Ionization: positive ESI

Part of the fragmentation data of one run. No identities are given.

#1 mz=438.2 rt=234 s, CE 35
(258.2,13)
(276.1,100)

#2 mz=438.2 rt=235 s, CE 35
(258.2,11)
(276.1,100)

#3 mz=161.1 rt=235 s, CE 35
(133.1,3)
(144.0,100)

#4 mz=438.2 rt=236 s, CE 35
(258.2,8)
(276.2,100)

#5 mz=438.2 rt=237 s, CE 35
(258.2,6)
(276.2,100)

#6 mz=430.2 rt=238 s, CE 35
(127.0,6)
(145.0,22)
(163.0,23)
(251.0,100)
(268.1,4)
(271.0,2)
(289.0,4)
(325.0,55)
(412.4,2)
(413.1,4)

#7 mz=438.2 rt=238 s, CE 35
(258.2,5)
(276.2,100)

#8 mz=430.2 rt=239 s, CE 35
(127.1,6)
(145.0,23)
(163.0,25)
(249.7,2)
(251.0,100)
(268.2,3)
(271.1,2)
(289.1,4)
(325.1,59)
(412.9,7)

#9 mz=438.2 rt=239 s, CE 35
(247.1,2)
(258.2,5)
(276.1,100)

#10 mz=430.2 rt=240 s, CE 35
(127.0,5)
(145.1,23)
(162.5,3)
(163.1,23)
(249.5,2)
(251.0,100)
(268.1,3)
(271.0,3)
(289.0,4)
(325.0,58)
(413.1,4)

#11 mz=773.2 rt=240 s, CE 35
(303.1,38)
(449.1,3)
(465.1,100)
(611.1,14)
(627.1,34)

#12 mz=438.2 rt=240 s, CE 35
(247.1,2)
(258.2,4)
(276.2,100)

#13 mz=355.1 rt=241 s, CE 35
(145.1,3)
(163.1,100)

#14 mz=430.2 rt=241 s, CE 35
(127.0,5)
(145.0,24)
(163.0,24)
(251.0,100)
(268.1,3)
(271.1,3)
(289.1,3)
(325.1,57)
(412.3,3)
(413.1,3)

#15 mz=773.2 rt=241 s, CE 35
(303.0,39)
(449.1,3)
(465.1,100)
(611.1,14)
(627.1,31)

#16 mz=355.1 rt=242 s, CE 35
(145.1,3)
(163.1,100)

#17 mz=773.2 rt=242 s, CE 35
(303.1,38)
(449.1,3)
(465.1,100)
(611.1,15)
(627.1,33)

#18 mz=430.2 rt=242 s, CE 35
(127.0,7)
(145.0,25)
(163.1,28)
(250.5,16)
(251.1,100)
(267.1,2)
(268.2,3)
(271.1,3)
(289.0,4)
(324.0,3)
(325.1,65)
(411.2,3)
(412.4,4)
(413.1,5)

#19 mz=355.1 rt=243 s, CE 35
(145.1,3)
(163.0,100)

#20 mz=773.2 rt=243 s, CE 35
(303.1,38)
(449.1,3)
(464.4,4)
(465.1,100)
(611.1,15)
(626.3,2)
(627.2,32)

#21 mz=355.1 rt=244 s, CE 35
(145.1,3)
(163.1,100)

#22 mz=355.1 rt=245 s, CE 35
(145.1,3)
(163.0,100)

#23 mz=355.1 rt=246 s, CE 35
(145.1,3)
(163.1,100)

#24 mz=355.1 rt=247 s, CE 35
(145.1,3)
(163.1,100)

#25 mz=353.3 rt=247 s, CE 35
(112.1,11)
(129.2,30)
(203.3,6)
(207.2,7)
(208.2,16)
(279.2,100)
(280.2,6)
(335.3,31)
(336.3,17)

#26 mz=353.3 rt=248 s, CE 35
(112.1,11)
(129.2,30)
(203.3,6)
(207.2,8)
(208.2,15)
(279.3,100)
(280.2,10)
(335.3,34)
(336.3,19)

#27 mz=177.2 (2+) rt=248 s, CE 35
(151.2,17)
(168.7,100)
(203.2,22)
(204.3,2)

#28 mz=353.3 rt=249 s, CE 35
(112.1,11)
(129.1,33)
(203.2,7)
(207.2,8)
(208.2,13)
(279.3,100)
(280.2,11)
(335.3,29)
(336.3,19)

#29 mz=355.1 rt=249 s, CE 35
(129.2,3)
(145.1,3)
(163.1,100)
(279.3,3)
(280.3,10)
(281.3,3)
(336.3,4)
(337.3,3)

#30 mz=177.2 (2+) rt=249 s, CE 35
(151.2,16)
(168.8,100)
(203.2,20)
(204.3,2)

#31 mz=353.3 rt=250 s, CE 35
(112.1,12)
(129.1,32)
(203.3,7)
(207.2,8)
(208.2,15)
(279.3,100)
(280.3,9)
(335.4,31)
(336.3,18)

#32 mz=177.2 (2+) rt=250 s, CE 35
(151.2,17)
(168.7,100)
(203.2,22)
(204.2,2)

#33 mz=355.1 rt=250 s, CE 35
(112.2,2)
(129.2,6)
(130.2,3)
(145.0,3)
(163.0,100)
(209.2,2)
(279.3,3)
(280.2,15)
(281.2,7)
(336.3,6)
(337.3,6)

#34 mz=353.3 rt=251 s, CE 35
(112.1,11)
(129.1,33)
(203.2,7)
(207.2,8)
(208.2,15)
(279.3,100)
(280.3,6)
(335.3,31)
(336.3,18)

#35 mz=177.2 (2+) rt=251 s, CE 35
(151.1,17)
(168.7,100)
(203.2,21)

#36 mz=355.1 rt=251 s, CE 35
(112.2,4)
(129.2,10)
(130.2,4)
(145.0,3)
(163.0,100)
(203.2,2)
(208.2,2)
(209.2,3)
(210.2,2)
(279.3,5)
(280.3,23)
(281.2,17)
(336.3,9)
(337.3,10)
(338.3,3)

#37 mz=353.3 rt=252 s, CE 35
(112.1,10)
(129.2,33)
(203.3,7)
(207.3,8)
(208.2,15)
(279.3,100)
(280.3,5)
(335.3,32)
(336.3,18)

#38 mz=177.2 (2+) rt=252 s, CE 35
(151.1,17)
(168.8,100)
(203.2,22)
(204.2,2)

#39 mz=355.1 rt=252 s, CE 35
(112.1,6)
(129.2,14)
(130.2,5)
(145.1,3)
(163.1,100)
(203.3,3)
(208.2,3)
(209.2,5)
(210.2,3)
(279.3,6)
(280.3,27)
(281.3,29)
(336.3,12)
(337.3,15)
(338.3,5)

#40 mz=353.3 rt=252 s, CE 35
(112.2,12)
(129.1,38)
(130.1,2)
(163.0,13)
(203.2,7)
(207.2,7)
(208.2,14)
(209.2,3)
(210.2,2)
(279.3,100)
(280.3,19)
(281.3,15)
(335.3,31)
(336.3,19)
(337.3,8)

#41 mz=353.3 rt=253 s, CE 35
(112.1,11)
(129.2,34)
(203.3,6)
(207.2,7)
(208.2,15)
(279.3,100)
(280.2,10)
(335.3,32)
(336.3,19)

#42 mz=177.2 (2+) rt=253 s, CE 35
(151.2,16)
(168.8,100)
(203.2,22)
(204.2,2)

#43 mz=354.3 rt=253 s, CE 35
(112.1,13)
(129.1,39)
(130.2,3)
(163.1,4)
(203.2,8)
(207.2,7)
(208.2,14)
(209.2,3)
(210.2,2)
(279.3,100)
(280.2,21)
(281.3,13)
(335.3,34)
(336.3,22)
(337.3,7)
(338.4,3)

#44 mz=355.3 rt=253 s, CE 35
(112.1,9)
(113.1,2)
(129.2,22)
(130.2,6)
(145.1,3)
(163.1,100)
(203.3,5)
(208.2,4)
(209.2,5)
(210.2,6)
(279.3,8)
(280.3,35)
(281.2,46)
(282.3,3)
(336.3,14)
(337.3,23)
(338.3,8)

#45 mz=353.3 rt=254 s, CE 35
(112.1,11)
(129.1,32)
(203.2,6)
(207.2,8)
(208.2,16)
(279.2,100)
(280.2,7)
(335.3,29)
(336.3,19)

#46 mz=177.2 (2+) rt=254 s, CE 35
(151.2,16)
(168.8,100)
(203.2,21)
(204.2,2)

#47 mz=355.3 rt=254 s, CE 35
(112.1,8)
(129.1,20)
(130.2,6)
(145.0,3)
(163.1,100)
(203.2,5)
(208.2,4)
(209.2,7)
(210.2,6)
(279.3,8)
(280.3,36)
(281.3,49)
(282.3,3)
(336.3,13)
(337.3,24)
(338.3,7)

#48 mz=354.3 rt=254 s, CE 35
(112.1,12)
(129.1,37)
(130.2,3)
(163.1,2)
(203.3,8)
(207.2,6)
(208.2,14)
(209.2,3)
(279.3,100)
(280.2,19)
(281.2,14)
(335.3,31)
(336.3,20)
(337.3,7)
(338.3,3)

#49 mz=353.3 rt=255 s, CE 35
(112.1,12)
(129.1,34)
(203.2,6)
(207.2,8)
(208.2,17)
(279.2,100)
(280.2,9)
(335.3,30)
(336.3,19)
(337.3,2)

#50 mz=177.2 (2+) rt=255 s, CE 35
(151.1,17)
(168.7,100)
(203.2,22)
(204.3,2)

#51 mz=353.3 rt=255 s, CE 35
(112.1,10)
(129.1,28)
(130.1,7)
(145.1,3)
(163.0,100)
(203.3,5)
(204.3,2)
(208.2,5)
(209.2,8)
(210.2,8)
(279.2,9)
(280.3,39)
(281.3,56)
(282.3,7)
(336.3,16)
(337.3,27)
(338.3,12)

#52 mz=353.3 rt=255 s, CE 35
(112.1,13)
(129.1,39)
(130.1,3)
(163.0,4)
(203.3,9)
(207.2,7)
(208.2,15)
(209.2,3)
(210.3,3)
(279.2,100)
(280.3,20)
(281.3,18)
(335.3,34)
(336.3,22)
(337.3,8)
(338.4,3)

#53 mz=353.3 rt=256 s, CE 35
(112.1,10)
(129.2,29)
(203.3,6)
(207.3,8)
(208.2,15)
(279.3,100)
(280.3,8)
(335.4,29)
(336.3,18)

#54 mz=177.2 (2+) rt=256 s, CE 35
(151.2,16)
(168.8,100)
(203.2,21)
(204.2,2)

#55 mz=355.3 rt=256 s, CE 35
(112.1,12)
(113.2,3)
(129.1,35)
(130.2,9)
(145.1,2)
(163.1,100)
(203.2,7)
(204.3,2)
(208.2,6)
(209.2,11)
(210.2,10)
(279.3,12)
(280.2,46)
(281.3,72)
(282.3,7)
(336.4,20)
(337.3,31)
(338.3,15)

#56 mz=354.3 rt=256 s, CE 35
(112.1,15)
(129.1,37)
(130.2,3)
(163.1,4)
(203.2,8)
(207.2,8)
(208.2,15)
(209.2,3)
(210.2,3)
(279.3,100)
(280.3,21)
(281.3,20)
(335.3,33)
(336.3,22)
(337.3,8)
(338.4,2)

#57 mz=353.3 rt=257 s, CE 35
(112.1,10)
(129.1,32)
(203.2,7)
(207.2,7)
(208.2,14)
(279.2,100)
(280.2,9)
(335.3,29)
(336.3,18)

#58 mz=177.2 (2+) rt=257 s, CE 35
(151.2,17)
(168.7,100)
(203.2,22)
(204.2,2)

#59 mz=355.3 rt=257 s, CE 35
(112.1,14)
(113.1,4)
(129.2,37)
(130.2,9)
(145.1,3)
(163.1,100)
(203.2,9)
(204.3,3)
(208.2,7)
(209.2,11)
(210.2,11)
(279.3,12)
(280.3,61)
(281.3,88)
(282.2,6)
(336.3,22)
(337.3,40)
(338.3,17)

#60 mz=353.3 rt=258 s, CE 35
(112.1,11)
(129.1,26)
(203.2,5)
(207.2,7)
(208.2,15)
(279.3,100)
(280.3,9)
(335.3,28)
(336.3,18)

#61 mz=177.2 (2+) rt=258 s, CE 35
(151.1,17)
(168.7,100)
(203.2,22)
(204.2,3)

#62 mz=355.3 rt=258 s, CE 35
(112.1,15)
(113.1,5)
(129.1,41)
(130.1,11)
(145.1,3)
(163.1,100)
(203.3,11)
(204.2,3)
(208.2,7)
(209.2,15)
(210.2,13)
(279.3,15)
(280.3,64)
(281.2,94)
(282.2,8)
(336.3,26)
(337.3,46)
(338.3,17)

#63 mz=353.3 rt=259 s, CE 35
(112.1,11)
(129.1,32)
(203.2,5)
(207.2,7)
(208.2,14)
(279.3,100)
(280.2,9)
(335.3,31)
(336.3,17)

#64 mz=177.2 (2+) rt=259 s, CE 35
(151.2,17)
(168.8,100)
(203.2,22)

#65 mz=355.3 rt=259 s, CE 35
(112.1,12)
(113.1,3)
(129.1,35)
(130.2,10)
(145.1,3)
(163.1,100)
(203.3,8)
(204.3,3)
(208.2,6)
(209.3,11)
(210.2,9)
(279.3,12)
(280.3,53)
(281.3,76)
(282.3,8)
(336.3,20)
(337.3,38)
(338.3,15)

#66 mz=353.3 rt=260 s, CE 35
(112.1,11)
(129.1,32)
(203.2,7)
(207.2,8)
(208.2,16)
(279.3,100)
(280.2,11)
(335.3,33)
(336.3,20)
(337.3,2)

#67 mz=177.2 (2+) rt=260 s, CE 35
(145.0,2)
(151.1,17)
(168.7,100)
(203.2,22)
(204.2,2)

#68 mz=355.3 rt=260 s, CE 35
(112.1,14)
(113.2,3)
(129.1,41)
(130.2,10)
(145.1,2)
(163.1,100)
(203.2,8)
(204.3,3)
(208.2,7)
(209.2,12)
(210.2,11)
(279.3,13)
(280.3,59)
(281.3,85)
(282.2,5)
(336.3,22)
(337.3,39)
(338.3,16)

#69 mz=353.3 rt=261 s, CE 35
(112.1,11)
(129.1,32)
(203.3,6)
(207.2,7)
(208.2,14)
(279.2,100)
(280.2,8)
(335.4,30)
(336.3,18)

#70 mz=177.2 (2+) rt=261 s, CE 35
(145.1,3)
(151.1,17)
(168.7,100)
(203.2,22)
(204.2,2)

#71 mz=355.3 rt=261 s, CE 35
(112.2,11)
(113.2,3)
(129.2,31)
(130.2,9)
(145.1,2)
(163.1,100)
(203.3,7)
(204.3,2)
(208.2,6)
(209.2,10)
(210.2,9)
(279.3,11)
(280.3,48)
(281.3,67)
(282.3,5)
(336.4,17)
(337.3,31)
(338.3,14)

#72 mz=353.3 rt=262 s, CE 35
(112.1,12)
(129.2,32)
(203.2,6)
(207.2,7)
(208.2,15)
(279.3,100)
(280.3,9)
(335.3,28)
(336.3,18)

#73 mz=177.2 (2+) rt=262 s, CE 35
(145.0,5)
(151.1,17)
(168.8,100)
(203.2,22)
(204.3,2)

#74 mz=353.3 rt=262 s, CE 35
(112.1,10)
(129.1,29)
(130.1,8)
(145.0,3)
(163.0,100)
(203.2,6)
(204.3,2)
(208.2,4)
(209.2,9)
(210.2,8)
(279.3,10)
(280.3,41)
(281.3,63)
(282.3,5)
(336.4,17)
(337.3,32)
(338.3,11)
